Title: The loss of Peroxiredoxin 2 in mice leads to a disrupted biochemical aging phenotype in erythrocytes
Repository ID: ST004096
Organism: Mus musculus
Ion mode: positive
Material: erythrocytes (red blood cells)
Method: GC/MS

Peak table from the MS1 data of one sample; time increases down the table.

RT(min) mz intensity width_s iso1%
3.18 114.9 2.9e5 2 -
3.18 183.2 2.5e5 1 -
3.18 79.0 2.4e5 2 -
3.18 117.1 2.4e5 2 -
3.18 52.1 2.3e5 1 -
3.18 182.3 2.1e5 2 -
3.18 139.0 1.7e5 1 17
3.18 95.1 1.5e5 1 -
3.18 102.1 1.5e5 1 -
3.18 281.3 1.4e5 4 -
3.18 103.0 1.4e5 1 -
3.18 130.5 1.1e5 2 -
3.18 50.4 1.0e5 1 -
3.18 105.0 9.6e4 3 -
3.18 98.2 9.4e4 4 -
3.18 107.0 8.4e4 1 -
3.18 122.6 8.3e4 1 -
3.18 94.1 7.9e4 2 -
3.18 123.2 7.4e4 1 -
3.18 138.1 7.0e4 1 -
3.18 92.4 1.1e5 1 -
3.18 65.2 9.2e4 2 -
3.18 119.1 7.7e4 2 -
3.18 82.4 6.8e4 3 -
3.19 88.2 3.2e5 1 -
3.19 60.1 1.8e5 2 -
3.20 84.3 9.5e4 2 -
3.20 117.4 6.9e4 2 -
3.21 206.3 1.2e5 3 -
3.23 120.5 7.7e4 1 -
3.23 169.7 7.0e4 3 -
3.24 99.4 6.8e4 2 -
3.25 96.1 8.4e4 2 -
3.26 112.2 8.8e4 1 -
3.26 96.9 3.4e5 2 -
3.27 52.1 7.1e4 3 -
3.28 206.5 1.7e5 1 -
3.28 150.3 6.9e4 2 -
3.28 117.1 2.7e5 1 14
3.28 93.0 1.7e5 2 -
